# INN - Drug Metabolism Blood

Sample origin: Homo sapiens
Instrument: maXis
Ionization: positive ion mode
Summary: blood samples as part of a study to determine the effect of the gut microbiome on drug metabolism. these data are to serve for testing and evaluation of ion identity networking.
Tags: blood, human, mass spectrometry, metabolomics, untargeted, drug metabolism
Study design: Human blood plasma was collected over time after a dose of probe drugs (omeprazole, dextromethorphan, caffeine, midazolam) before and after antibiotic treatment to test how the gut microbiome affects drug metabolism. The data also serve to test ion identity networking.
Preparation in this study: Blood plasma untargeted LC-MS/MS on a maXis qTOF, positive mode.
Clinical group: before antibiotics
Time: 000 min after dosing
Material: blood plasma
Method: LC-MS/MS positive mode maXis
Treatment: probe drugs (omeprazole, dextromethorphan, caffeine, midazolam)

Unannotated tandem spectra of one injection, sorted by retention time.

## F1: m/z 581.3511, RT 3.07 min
strong (>30%): 581.350
medium (5-30%): 129.050 174.938 193.124 213.003 229.091 321.935 348.956 354.115 379.159 383.763 407.063 426.958 435.318 478.754 494.802 501.070 520.802 539.157 560.335 579.263 579.330

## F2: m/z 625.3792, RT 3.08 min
strong (>30%): 622.029 623.031
medium (5-30%): 625.377

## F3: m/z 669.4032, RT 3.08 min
strong (>30%): 669.400
medium (5-30%): 187.965 243.157 276.167 329.046 416.794 490.934 517.678 545.999 565.738 602.859 622.036 643.062 666.347 667.110
weak (<5%): 446.936 494.243 547.961 562.804 617.060 640.978 649.267

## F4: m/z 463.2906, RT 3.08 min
strong (>30%): 463.287
medium (5-30%): 224.839 235.070 251.061 263.981 278.905 289.161 307.082 341.415 342.902 361.041 382.994 388.972 390.961 411.109 418.769 422.985
weak (<5%): 428.925

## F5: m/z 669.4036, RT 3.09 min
strong (>30%): 669.400
medium (5-30%): 83.019 339.889 429.129 479.206 525.293 540.916 590.710 622.028 624.171 641.002
weak (<5%): 248.913 299.007 352.887 390.802 431.944 525.957 576.820 579.761 604.235 637.679 667.397

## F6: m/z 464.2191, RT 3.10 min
strong (>30%): 297.125 464.217
medium (5-30%): 132.989 211.124 239.125 259.044 271.109 271.222 276.126 281.743 290.924 311.161 313.058 324.006 332.174 347.119 363.939 371.690 382.466 401.909 447.253 462.284

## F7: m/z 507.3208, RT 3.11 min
strong (>30%): 507.317
medium (5-30%): 193.167 224.061 333.983 378.872 383.838 414.815 504.352
weak (<5%): 115.959 175.145 218.005 308.907 328.896 329.198 350.884 396.027 401.887 407.067 408.984 454.966 466.876 505.332

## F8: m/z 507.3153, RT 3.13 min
strong (>30%): 507.314
medium (5-30%): 212.908 265.165 266.059 282.784 292.943 297.033 314.861 325.882 330.947 381.842 399.030 408.143 414.868 444.040 449.228 449.927 482.840 484.179 505.294

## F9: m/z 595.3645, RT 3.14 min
strong (>30%): 595.367
medium (5-30%): 421.318 422.925 459.150 470.262 513.057 532.239 534.763 536.556 539.010 550.974 571.248 581.246 585.221
weak (<5%): 379.911 381.357 422.321 472.802 524.892 532.122 569.223 593.147

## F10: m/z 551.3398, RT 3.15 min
strong (>30%): 551.341
medium (5-30%): 173.078 411.784
weak (<5%): 202.109 291.972 331.045 350.226 367.769 372.176 375.189 393.045 415.891 417.858 430.985 436.008 445.723 447.784 453.198 507.102 514.103 530.737 549.336

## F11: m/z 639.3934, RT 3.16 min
strong (>30%): 639.395
medium (5-30%): 133.081 161.087 359.923 439.842 447.755 452.731 475.930 515.762 522.123 578.056 578.921 582.990 605.212 609.001 620.197 637.235 637.298
weak (<5%): 240.128 373.740 503.185 505.814

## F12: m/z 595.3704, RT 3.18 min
strong (>30%): 595.366
medium (5-30%): 210.878 275.041 441.736 456.795 456.959 470.926 478.898 515.058 527.655 573.003 593.347
weak (<5%): 447.827 451.892 452.841 463.843 515.967 516.775 536.220 560.841 579.092

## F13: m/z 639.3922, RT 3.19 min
strong (>30%): 639.393
weak (<5%): 185.163 255.140 259.023 262.928 294.876 309.781 406.834 462.811 506.511 536.995 544.954 562.904 574.865 582.091 587.678 592.907 619.391 637.234 637.378 637.817

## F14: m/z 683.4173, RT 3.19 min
strong (>30%): 683.419
medium (5-30%): 552.908 605.898
weak (<5%): 129.103 136.079 186.089 198.895 210.894 278.190 330.165 332.922 379.241 429.214 463.217 521.864 523.949 529.351 557.255 600.026 670.352 673.843 681.288

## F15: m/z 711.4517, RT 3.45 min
strong (>30%): 711.450
weak (<5%): 82.940 130.070 185.128 190.967 208.112 212.122 251.015 258.156 455.748 470.920 502.417 502.961 549.275 552.313 569.286 580.070 587.874 621.106 655.030 668.317 703.644

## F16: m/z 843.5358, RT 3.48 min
strong (>30%): 841.058 841.333 843.529
medium (5-30%): 120.082 179.095 185.163 216.925 220.104 530.762 610.257 630.320 718.422 734.931 802.085 804.373 810.409 811.877 816.067 840.511 841.284 841.438 841.669

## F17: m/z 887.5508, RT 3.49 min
strong (>30%): 887.551
medium (5-30%): 86.096 120.080 129.101 131.067 209.104 350.212 363.878 532.931 635.829 641.722 658.352 666.410 714.882 758.876 811.745 812.571 826.350 826.457 873.734 884.094 885.107

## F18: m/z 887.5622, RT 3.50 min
strong (>30%): 887.551
medium (5-30%): 86.096 136.073 159.092 187.068 412.176 435.213 618.214 655.209 697.228 773.987 794.154 800.068 804.395 807.410 816.261 834.811 845.688 859.048 864.673 873.854 885.113

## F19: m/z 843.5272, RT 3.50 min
strong (>30%): 843.534
medium (5-30%): 118.065 159.085 205.142 217.134 230.150 491.218 493.230 562.280 655.345 657.384 690.358 753.805 802.890 806.766 832.097 832.452 839.188 841.162 841.306 841.557 841.616

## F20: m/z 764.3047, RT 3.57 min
strong (>30%): 86.096 120.079 129.103 159.092 719.371 738.419 748.370
medium (5-30%): 162.094 209.091 243.132 696.381 704.938 707.011 734.924 742.987 754.657 756.525 758.764 759.397 762.338

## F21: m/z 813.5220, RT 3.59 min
strong (>30%): 813.520
medium (5-30%): 84.043 88.041 120.081 121.087 130.063 159.093 187.105 217.083 240.136 454.275 734.360 751.883 753.441 755.674 763.322 783.869 802.416 802.791 805.559 810.909 811.447

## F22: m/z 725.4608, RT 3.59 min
strong (>30%): 120.080 725.465
medium (5-30%): 151.095 159.095 166.048 181.102 185.126 209.101 225.168 440.209 463.053 488.596 492.277 512.024 532.263 564.299 586.322 609.600 651.513 668.993 699.371 701.390

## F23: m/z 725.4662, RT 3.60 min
strong (>30%): 725.464
medium (5-30%): 86.095 120.081 129.102 217.080 233.127 240.139 299.141 425.281 621.349 621.468 689.884 705.088 706.715 720.513 723.501 723.615

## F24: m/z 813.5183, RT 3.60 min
strong (>30%): 813.516
medium (5-30%): 86.096 120.082 129.101 136.076 159.093 160.090 240.132 250.125 303.105 341.213 466.219 573.178 721.564 783.496 787.289 802.749 805.452 808.915 809.212 811.005 811.338

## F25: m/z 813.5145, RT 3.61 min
strong (>30%): 813.513
medium (5-30%): 86.095 96.047 102.055 120.081 121.084 129.102 130.064 159.093 173.125 194.092 217.082 259.126 316.154 328.171 537.282 797.705 802.928 804.112 805.771 807.376 808.001

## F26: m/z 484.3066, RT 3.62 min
strong (>30%): 103.075 205.145 215.025 225.054 250.185 292.200 294.198 306.079 333.041 335.044 365.938 373.656 387.113 417.360 449.085 470.270 481.282

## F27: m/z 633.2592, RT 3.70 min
strong (>30%): 299.140 633.253
medium (5-30%): 110.070 121.073 173.128 213.087 236.944 271.152 273.093 300.108 302.869 347.112 364.968 380.116 412.174 413.151 427.146 494.183 519.294 575.872 579.318 598.195

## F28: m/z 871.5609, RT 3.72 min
strong (>30%): 871.563
medium (5-30%): 136.076 186.122 202.124 245.046 277.126 314.162 353.129 779.590 795.214 822.032 824.250 835.412 847.595 856.122 857.504 860.636 863.457 864.076 866.056 869.711 869.851

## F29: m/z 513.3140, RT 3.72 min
strong (>30%): 513.317
medium (5-30%): 89.056 103.066 133.088 138.095 147.101 172.884 178.127 180.961 187.115 201.070 263.865 292.945 324.922 347.199 386.842 410.927 424.856 430.873 459.003 461.284 510.297

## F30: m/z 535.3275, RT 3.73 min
strong (>30%): 535.325
medium (5-30%): 76.932 89.059 103.075 136.920 191.190 233.178 249.164 335.878 404.800 434.721 438.851 445.162 466.848 472.235 496.824 502.872 503.295 514.986 531.976 533.287 533.332

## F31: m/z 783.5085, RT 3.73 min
strong (>30%): 783.505
medium (5-30%): 120.080 129.100 130.065 185.126 226.120 233.134 296.203 385.221 429.738 581.252 651.904 680.801 684.548 709.894 733.247 738.194 748.722 770.711 777.060 779.364 780.969

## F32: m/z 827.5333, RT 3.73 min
strong (>30%): 827.530
medium (5-30%): 86.093 131.106 159.092 166.061 195.112 197.131 217.083 220.108 624.349 674.860 692.342 727.898 731.442 786.995 807.048 811.290 817.161 818.474 820.335 820.728 825.993

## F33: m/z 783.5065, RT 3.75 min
strong (>30%): 783.506
medium (5-30%): 102.055 120.079 141.101 169.137 212.143 221.129 230.110 261.089 638.411 653.839 682.073 706.732 719.390 749.937 753.887 764.820 774.506 774.586 776.705 777.434 779.289

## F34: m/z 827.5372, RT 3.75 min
strong (>30%): 827.527
medium (5-30%): 86.096 120.080 129.103 132.081 159.087 167.121 217.086 231.112 235.139 258.103 581.271 594.296 618.323 647.334 723.936 760.042 773.175 797.031 804.114 819.856 823.232

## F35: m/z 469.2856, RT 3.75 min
strong (>30%): 469.290
medium (5-30%): 117.050 147.101 160.110 169.029 176.899 222.906 256.894 258.919 262.921 271.108 356.382 382.809 407.145 415.879 420.881 429.965 445.724 449.114 454.289 465.741 467.293

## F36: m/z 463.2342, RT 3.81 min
strong (>30%): 141.018 191.106 205.124 287.204 288.202 463.240
medium (5-30%): 143.023 159.029 165.094 171.118 192.106 205.102 211.029 217.126 218.124 219.146 241.196 286.192 297.182 354.954 409.210 461.210

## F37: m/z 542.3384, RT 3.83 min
strong (>30%): 542.334
medium (5-30%): 94.072 147.108 157.124 191.132 205.144 232.916 246.112 337.194 391.309 401.278 404.912 449.275 471.542 475.774 485.198 490.402 497.482 505.031 513.837 539.935 540.322

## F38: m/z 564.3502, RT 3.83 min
strong (>30%): 564.348
medium (5-30%): 103.074 133.086 164.927 164.995 205.119 209.123 245.153 394.291 401.025 478.818 502.948 527.230 547.235 553.681 562.677
weak (<5%): 165.113 229.197 282.177 298.819 318.055 480.463

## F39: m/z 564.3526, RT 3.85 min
strong (>30%): 564.349
medium (5-30%): 89.049 133.083 136.999 187.112 191.133 203.131 262.888 273.103 291.124 306.112 367.345 562.351
weak (<5%): 231.063 264.971 361.707 452.858 474.852 518.000 521.246 534.827 560.616

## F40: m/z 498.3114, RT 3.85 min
strong (>30%): 498.308
medium (5-30%): 87.045 89.058 90.063 103.074 117.088 133.087 135.004 198.139 201.135 205.144 215.141 341.226 364.842 379.273 407.185 410.937 417.221 433.247 457.789 495.803 496.290

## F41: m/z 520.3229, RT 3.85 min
strong (>30%): 520.321
medium (5-30%): 133.087 154.110 161.117 299.958 467.265 495.295 517.315
weak (<5%): 90.066 117.091 189.117 219.098 231.139 243.096 331.176 354.817 367.971 394.214 417.885 424.894 441.355 476.045

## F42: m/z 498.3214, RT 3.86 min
strong (>30%): 89.059 103.075 147.100 173.131 203.166 207.790 247.046 251.111 254.249 256.837 256.961 274.967 281.694 303.809 307.191 432.846 445.011 445.909 464.270 465.349 477.188 495.284

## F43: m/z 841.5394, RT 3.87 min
strong (>30%): 841.546
medium (5-30%): 120.078 129.102 181.068 251.151 316.171 446.202 567.935 626.186 657.149 694.423 760.963 775.613 810.101 822.809 827.864 828.464 832.166 832.448 834.957 839.480 839.605

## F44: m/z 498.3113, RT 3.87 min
strong (>30%): 498.306
medium (5-30%): 89.057 99.083 165.099 263.191 297.136 303.232 377.260 437.033 450.245 460.172 476.985 495.323 495.795 495.900 496.293
weak (<5%): 275.973 422.338 447.256

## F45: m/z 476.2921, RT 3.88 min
strong (>30%): 476.293
medium (5-30%): 87.082 150.087 154.114 211.126 213.843 257.179 282.854 299.140 312.771 331.884 358.152 373.055 396.024 406.448 449.957 473.296
weak (<5%): 270.928 415.024 450.139 450.869 456.361

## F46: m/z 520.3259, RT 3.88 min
strong (>30%): 520.320
medium (5-30%): 101.055 103.078 158.091 168.934 189.164 191.096 239.026 256.036 268.889 269.167 329.101 338.906 345.244 400.111 421.237 458.842 461.277 462.260 474.003 492.748 518.211

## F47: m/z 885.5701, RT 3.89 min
strong (>30%): 885.571
medium (5-30%): 86.095 120.083 130.064 138.053 226.118 698.016 787.257 795.426 796.748 847.053 851.230 851.864 852.506 853.077 858.196 865.330 866.234 869.122 880.283 880.770

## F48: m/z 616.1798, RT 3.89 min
strong (>30%): 614.183 616.178
medium (5-30%): 164.097 223.934 226.957 245.936 335.653 338.123 352.939 455.986 514.776 555.162 556.165 557.137 557.163 558.173 566.724 571.014 592.001 598.277 611.384 613.309

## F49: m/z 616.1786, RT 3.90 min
strong (>30%): 616.177
medium (5-30%): 557.158 614.192
weak (<5%): 80.946 285.966 288.134 422.350 437.388 459.902 498.154 499.149 513.295 532.268 539.992 554.963 558.168 559.166 574.227 576.975 592.206 600.265 612.360

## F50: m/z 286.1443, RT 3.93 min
strong (>30%): 201.053
medium (5-30%): 85.062 115.051 123.121 148.934 157.102 160.121 173.057 187.808 202.059 203.060 205.121 244.921 260.123
weak (<5%): 143.047 281.149

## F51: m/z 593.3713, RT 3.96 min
strong (>30%): 593.372
medium (5-30%): 117.086 129.092 133.084 147.085 147.103 161.106 177.111 178.109 286.942 290.075 290.896 305.175 311.121 327.044 362.866 527.331 530.900 557.348 565.850 575.293 591.172

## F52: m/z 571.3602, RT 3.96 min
strong (>30%): 571.355
medium (5-30%): 87.078 89.058 90.062 103.072 133.084 175.033 203.129 227.130 243.089 249.177 250.171 275.054 286.174 407.124 425.174 468.738 525.156 528.709 535.669 548.908 554.715

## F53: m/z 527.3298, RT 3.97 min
strong (>30%): 527.327
medium (5-30%): 89.063 103.075 135.117 143.992 147.099 183.131 191.122 194.123 233.891 242.851 325.219 343.224 367.784 393.143 404.925 421.318 450.462 483.791 525.011
weak (<5%): 161.118 525.328

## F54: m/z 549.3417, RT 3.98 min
strong (>30%): 549.344
medium (5-30%): 85.065 87.045 103.075 147.103 162.092 177.099 263.183 306.048 332.199 439.174 441.780 524.237 529.211 530.202 546.846 547.357
weak (<5%): 257.095 411.988 444.891 506.060 546.322

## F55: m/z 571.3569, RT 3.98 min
strong (>30%): 571.354
medium (5-30%): 89.057 139.008 161.116 217.033 279.184 293.190 316.775 316.942 377.208 383.264 390.753 404.847 410.772 435.346 448.827 472.950 483.048 505.062 521.541 550.953 569.233

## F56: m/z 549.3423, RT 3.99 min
strong (>30%): 549.344
medium (5-30%): 103.078 147.102 479.817 530.193
weak (<5%): 129.091 138.096 138.909 176.117 202.088 220.142 268.236 349.222 380.995 432.913 438.978 454.756 457.191 487.028 513.200 547.217 547.324

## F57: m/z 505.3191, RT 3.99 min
strong (>30%): 505.318
medium (5-30%): 80.951 81.029 87.046 97.912 101.062 103.073 123.090 129.090 189.014 211.095 212.901 222.141 230.974 278.962 307.258 427.945 437.205 441.999 449.062 503.316
weak (<5%): 304.820

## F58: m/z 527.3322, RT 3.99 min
strong (>30%): 527.329
medium (5-30%): 103.075 133.084 147.098 172.912 177.109 191.127 230.151 251.158 259.157 262.922 288.145 313.386 348.812 376.115 389.978 396.961 421.236 484.290 487.997 505.798 507.001

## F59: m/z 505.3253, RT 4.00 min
strong (>30%): 87.045 147.106 161.118 302.209 307.213 318.705 321.234 334.278 349.179 374.229 424.307 435.965 437.202 437.886 439.143 463.851 467.007 477.234 493.264 493.941 502.307 502.498

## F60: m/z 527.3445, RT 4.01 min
strong (>30%): 89.061 103.075 119.086 162.122 192.962 249.169 263.062 306.235 351.097 404.131 420.793 485.931 501.049 525.650
medium (5-30%): 272.913
